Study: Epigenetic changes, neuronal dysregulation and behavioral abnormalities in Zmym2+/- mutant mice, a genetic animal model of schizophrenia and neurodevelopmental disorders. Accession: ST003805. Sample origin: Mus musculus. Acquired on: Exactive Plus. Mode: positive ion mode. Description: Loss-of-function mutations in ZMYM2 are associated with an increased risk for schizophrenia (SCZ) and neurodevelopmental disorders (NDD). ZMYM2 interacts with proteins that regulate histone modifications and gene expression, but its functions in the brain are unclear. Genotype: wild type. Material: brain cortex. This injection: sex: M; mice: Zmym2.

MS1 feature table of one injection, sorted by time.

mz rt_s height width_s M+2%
922.729 644 9.0e4 3 -
832.717 644 1.1e5 4 -
743.597 644 8.1e4 3 -
1000.776 644 8.0e4 8 -
886.729 646 2.4e5 4 21
627.613 646 9.2e4 9 -
1074.792 646 3.0e5 3 27
626.610 647 1.9e5 9 -
631.565 648 1.4e5 9 -
581.529 648 1.0e5 7 -
751.624 648 7.7e4 3 -
543.513 649 2.3e5 7 -
576.573 649 2.1e5 7 -
521.531 649 1.6e5 7 -
538.558 649 3.3e5 7 -
738.662 649 2.0e5 6 -
539.561 650 1.4e5 7 -
743.619 650 1.5e5 6 -
874.726 650 9.0e4 5 -
739.666 651 9.4e4 7 -
976.776 651 7.7e4 8 -
1050.791 652 4.6e5 4 27
715.622 652 1.1e5 4 -
564.573 653 3.4e5 8 -
531.513 653 2.1e5 5 -
526.557 653 1.9e5 5 -
509.531 653 8.9e4 5 -
547.546 653 7.5e4 7 -
661.612 654 1.3e5 4 -
569.528 654 1.6e5 7 -
643.608 654 9.8e4 8 -
842.710 654 1.2e5 7 -
847.665 655 1.1e5 7 -
647.560 656 1.5e5 11 -
685.612 656 1.1e5 5 -
843.712 656 8.8e4 7 -
642.605 656 2.1e5 11 -
703.625 656 1.0e5 5 -
450.158 657 1.5e5 251 -
646.584 657 7.6e4 7 -
640.625 657 2.6e5 9 -
687.627 657 2.1e5 4 -
698.667 657 8.8e4 5 -
900.744 657 3.3e5 4 18
1003.794 658 3.5e5 4 -
641.629 658 1.2e5 7 -
1002.791 659 4.8e5 5 -
1004.797 659 1.4e5 4 -
769.634 659 1.0e5 8 -
645.580 659 1.7e5 7 -
764.678 659 1.4e5 7 -
1076.806 660 1.5e5 6 29
566.624 660 9.1e4 6 -
693.545 660 9.8e4 5 -
688.590 660 8.2e4 9 -
752.678 660 1.6e5 5 -
1026.790 660 1.3e5 4 -
757.633 661 1.2e5 5 -
553.576 662 2.8e5 7 -
753.681 662 8.2e4 6 -
573.503 662 1.4e5 6 -
557.528 662 3.9e5 7 -
535.546 662 3.4e5 5 -
552.573 663 6.7e5 7 -
734.571 663 6.1e5 2 -
782.571 663 2.6e5 2 -
811.606 663 1.2e5 2 -
786.603 663 9.1e4 8 -
834.605 663 8.1e4 3 -
236.062 663 8.0e4 36 -
738.699 663 1.4e5 3 -
745.608 663 9.9e4 3 -
745.637 663 3.1e5 6 -
742.684 663 7.7e4 5 -
724.683 664 5.3e5 4 17
793.557 664 8.4e4 3 -
740.678 664 6.0e5 5 -
810.603 664 2.2e5 2 -
746.641 664 1.7e5 5 -
783.575 664 1.4e5 2 -
806.571 664 1.3e5 5 -
856.725 664 1.4e5 9 -
861.681 664 1.0e5 8 -
1052.806 665 2.5e5 6 -
1028.806 665 3.9e5 5 28
545.528 665 8.7e4 5 -
1053.810 665 1.6e5 6 -
540.573 665 8.8e4 5 -
600.521 665 8.8e4 8 -
583.544 666 3.9e5 6 -
599.518 666 1.3e5 5 -
561.562 666 2.0e5 5 -
978.790 667 1.5e5 4 -
661.576 667 1.4e5 7 -
790.693 667 8.3e4 6 -
656.620 667 3.1e5 7 11
894.737 667 7.7e4 4 -
868.724 667 7.6e4 12 -
853.684 668 1.6e5 3 30
779.697 668 9.2e4 5 -
789.622 668 1.2e5 11 -
778.693 669 1.8e5 5 -
783.649 669 1.1e5 5 -
286.311 669 9.3e4 65 -
437.362 669 7.6e4 247 -
787.624 671 1.2e5 4 -
766.693 671 5.2e5 5 -
771.649 671 3.8e5 5 14
609.560 671 8.2e4 7 -
604.604 672 1.7e5 6 -
659.596 672 1.6e5 8 -
654.641 672 2.8e5 9 13
754.693 672 3.6e5 6 -
571.544 673 2.0e5 7 -
896.751 673 7.8e5 3 18
566.589 673 4.3e5 7 -
759.649 673 2.5e5 5 -
885.676 673 1.4e5 4 -
572.547 673 8.3e4 7 -
755.697 674 2.0e5 6 -
891.670 674 7.5e4 8 -
1004.807 674 2.7e5 7 28
549.562 674 1.7e5 6 -
870.741 675 2.2e5 9 -
458.349 675 1.7e5 68 -
875.696 675 1.5e5 9 -
330.337 676 4.9e5 95 -
871.744 676 1.5e5 10 -
1078.822 676 2.4e5 7 -
458.276 676 7.6e4 70 -
670.636 676 1.4e5 17 -
1079.826 677 1.6e5 7 -
370.295 677 1.0e5 61 -
559.544 677 1.4e5 5 -
258.280 677 7.9e4 186 -
457.273 677 2.5e5 204 -
546.402 677 1.0e5 62 -
804.710 677 9.5e4 6 -
554.589 678 1.8e5 5 -
338.342 678 7.5e5 296 -
1030.823 678 4.9e5 5 25
592.604 678 3.1e5 7 -
358.369 678 2.7e5 99 -
597.560 678 1.4e5 5 -
331.340 678 1.2e5 80 -
537.562 678 8.0e4 3 -
797.665 678 3.6e5 6 -
793.713 678 2.9e5 6 -
814.641 678 7.6e4 5 -
792.710 679 5.3e5 6 -
798.669 679 1.8e5 6 -
813.635 679 1.4e5 4 -
780.710 680 5.9e5 5 -
785.665 680 4.1e5 5 15
1054.823 681 3.2e5 3 -
801.638 681 1.7e5 5 20
721.577 681 1.1e5 7 -
673.611 681 9.4e4 6 -
668.657 681 1.8e5 7 -
716.622 682 1.3e5 6 -
327.079 682 9.9e4 263 -
790.642 683 1.2e5 4 -
773.665 684 5.9e5 5 14
442.302 684 3.3e5 244 -
789.640 684 2.1e5 5 -
302.306 684 1.4e5 68 -
1056.836 684 1.6e5 7 29
844.742 685 1.3e5 4 -
849.697 685 9.1e4 5 -
580.604 685 4.8e5 9 -
356.353 685 7.6e4 76 -
502.375 685 1.4e5 57 -
585.560 686 2.4e5 7 -
601.535 686 8.4e4 6 -
684.652 686 8.3e4 17 -
818.725 686 2.8e5 6 -
581.608 686 2.0e5 9 -
563.577 686 1.9e5 6 -
868.740 686 1.1e5 3 -
823.681 687 2.0e5 6 -
873.696 687 8.7e4 3 -
1006.823 687 3.7e5 4 24
279.160 687 1.2e5 295 -
811.681 688 3.4e5 5 -
568.604 688 1.1e5 6 -
903.729 688 1.1e5 12 -
573.559 688 8.8e4 6 -
414.322 688 1.6e5 57 -
628.553 688 9.4e4 6 -
806.725 689 5.2e5 5 -
898.773 689 1.5e5 13 -
827.654 689 1.3e5 5 -
627.551 689 8.1e4 6 -
606.620 689 6.8e5 5 -
611.575 689 2.9e5 5 -
620.636 689 1.7e5 5 -
589.593 689 1.2e5 5 -
973.728 689 5.1e5 3 -
983.792 689 1.5e5 3 -
991.708 689 7.5e4 3 -
974.731 690 3.7e5 3 -
989.702 690 2.7e5 4 -
982.787 690 2.0e5 4 -
875.712 690 1.0e5 5 -
799.680 690 7.8e5 6 -
870.756 690 1.6e5 4 -
815.654 691 2.8e5 5 26
894.757 691 2.0e5 4 -
801.688 691 1.2e5 6 -
900.715 692 9.9e4 4 -
236.084 692 7.5e4 14 -
787.680 692 5.6e5 5 16
803.655 692 2.2e5 5 22
899.712 692 1.6e5 4 -
895.761 692 1.5e5 4 -
608.672 692 9.1e4 7 -
300.290 692 7.7e4 145 -
1032.838 693 3.5e5 4 27
682.672 693 2.2e5 7 -
687.627 693 1.5e5 5 -
949.728 695 3.6e5 3 22
256.264 695 1.1e5 293 -
837.696 695 1.1e5 6 -
994.788 695 1.1e5 3 -
944.773 695 5.4e5 3 24
965.702 695 1.5e5 3 35
958.788 695 1.3e5 3 -
632.636 695 8.6e4 7 -
896.772 695 2.5e5 5 -
339.346 695 1.9e5 293 -
901.727 695 1.7e5 4 -
451.363 696 3.2e5 259 -
925.728 696 1.7e5 6 26
920.773 697 2.9e5 5 -
832.741 697 1.9e5 6 -
599.575 697 1.8e5 6 -
941.702 697 7.5e4 5 -
594.621 697 3.5e5 6 -
577.593 697 1.4e5 6 -
226.181 697 8.1e4 236 -
825.696 698 7.2e5 6 16
714.620 698 3.7e5 3 18
841.670 698 3.0e5 5 22
1058.855 698 1.7e5 4 32
728.635 698 1.6e5 3 -
421.322 698 1.4e5 195 -
735.548 698 1.3e5 3 -
846.756 698 5.4e5 10 -
719.575 698 3.4e5 3 15
851.712 698 3.3e5 10 20
621.639 698 8.9e4 7 -
867.685 698 1.2e5 5 -
830.673 699 1.5e5 5 -
287.968 699 8.6e4 225 -
813.696 700 6.4e5 5 -
829.670 700 2.5e5 5 -
970.788 700 1.6e5 4 28
582.620 700 1.3e5 6 -
975.742 700 9.3e4 4 -
587.575 700 8.6e4 6 -
811.759 702 3.0e5 5 -
696.688 702 2.9e5 5 -
951.743 702 1.2e5 4 -
817.670 702 4.1e5 4 21
701.643 702 1.5e5 4 -
952.746 703 9.0e4 3 -
946.787 703 2.1e5 4 23
877.728 703 4.5e5 4 20
886.788 703 1.7e5 4 -
872.772 704 7.8e5 4 -
863.693 704 4.9e5 3 24
901.652 704 3.1e5 3 26
893.701 704 1.5e5 5 -
980.780 704 9.4e4 23 -
917.701 704 6.6e5 3 25
910.788 704 5.6e5 3 31
619.546 704 1.4e5 4 -
856.688 706 8.7e4 6 -
711.549 706 2.0e5 3 -
316.286 706 8.2e4 278 -
695.575 706 6.9e5 3 14
690.620 706 6.8e5 3 15
834.756 706 6.7e5 6 -
839.712 706 3.7e5 6 -
704.635 706 3.2e5 3 15
926.801 706 9.2e4 13 -
835.760 707 3.9e5 6 -
855.685 707 1.2e5 5 -
1001.758 708 8.9e4 3 -
996.804 708 1.8e5 3 26
608.635 708 4.8e5 5 11
613.591 708 2.1e5 4 -
591.609 708 1.7e5 5 -
898.783 709 6.5e5 8 -
843.685 709 3.8e5 6 27
913.806 709 9.0e4 4 -
645.559 709 4.4e5 4 -
654.620 709 1.4e5 4 -
640.605 709 1.9e5 4 -
284.295 709 1.4e5 295 -
943.717 710 4.8e5 4 26
936.803 710 4.5e5 4 27
887.791 710 1.1e5 4 -
661.534 710 9.8e4 6 -
872.772 710 7.0e5 4 -
824.767 710 5.6e5 7 -
877.728 710 4.3e5 4 -
634.651 710 2.0e5 7 -
894.700 711 8.9e4 3 -
815.711 711 7.4e5 5 17
596.635 711 1.3e5 5 -
639.606 711 7.5e4 7 -
831.686 711 2.6e5 5 -
635.654 711 8.2e4 7 -
826.778 712 7.9e4 7 -
710.704 712 2.9e5 6 -
715.658 712 1.4e5 6 -
862.787 712 3.8e5 7 -
869.701 712 3.4e5 7 26
972.804 713 6.2e5 4 26
977.759 713 3.7e5 3 21
993.734 713 1.6e5 3 33
860.772 713 1.5e5 8 -
986.819 713 1.4e5 3 -
981.780 713 1.1e5 50 -
329.006 713 9.0e4 229 -
865.728 714 9.1e4 6 -
633.560 715 1.7e5 5 -
919.717 715 1.6e5 4 24
687.549 715 1.4e5 3 -
666.620 715 3.9e5 3 15
671.575 715 3.7e5 3 14
903.743 715 3.7e5 4 27
899.791 715 3.6e5 4 -
948.804 715 2.4e5 3 27
680.636 715 1.6e5 3 -
912.803 715 1.5e5 3 -
637.307 715 1.3e5 269 -
953.759 715 1.3e5 5 -
881.751 717 1.7e5 4 -
888.804 717 3.4e5 4 -
895.717 718 3.5e5 4 -
843.735 718 1.0e5 6 -
889.807 718 2.3e5 3 -
841.728 718 5.6e5 6 -
622.652 718 2.1e5 6 -
857.701 718 1.9e5 6 24
230.248 718 1.1e5 239 -
627.607 718 9.0e4 6 -
551.504 721 9.5e4 4 -
610.651 722 1.2e5 5 -
725.723 722 1.1e5 5 -
921.732 722 2.1e5 4 -
729.674 722 1.3e5 5 -
724.719 723 2.4e5 6 -
914.819 723 2.1e5 4 25
922.737 723 1.4e5 4 -
738.735 723 8.9e4 5 -
905.759 723 5.4e5 4 -
945.733 724 4.3e5 3 32
938.819 724 3.7e5 3 33
867.743 724 1.8e5 7 -
862.788 725 3.5e5 7 -
404.237 725 1.8e5 293 -
852.795 726 7.5e5 6 -
871.717 726 7.5e5 5 -
858.753 726 9.5e4 4 -
872.720 727 4.3e5 5 -
853.801 727 1.7e5 9 -
647.576 728 4.0e5 4 14
663.550 728 7.8e4 4 -
642.622 728 1.6e5 3 -
636.667 728 1.3e5 9 -
656.637 728 1.3e5 3 -
955.775 729 1.5e5 4 -
236.060 729 8.2e4 157 -
950.819 729 2.5e5 4 29
905.759 730 6.4e5 4 20
921.733 730 2.4e5 4 25
914.819 730 2.3e5 4 20
310.238 730 1.8e5 257 -
840.795 730 1.6e5 6 -
838.788 731 7.9e5 6 -
843.743 731 3.7e5 6 21
859.717 731 1.4e5 6 25
890.819 732 5.3e5 5 24
897.733 732 4.6e5 5 28
738.735 732 1.7e5 6 -
683.654 733 1.2e5 4 -
743.690 733 8.0e4 5 -
673.591 733 5.0e5 4 13
668.636 734 4.4e5 4 -
682.651 734 2.2e5 4 -
689.565 734 1.5e5 4 -
886.674 734 7.8e4 4 -
1054.300 734 5.4e5 4 99
370.356 734 2.7e5 11 -
927.823 735 2.4e5 4 -
931.775 735 2.6e5 4 -
940.834 735 7.6e4 5 -
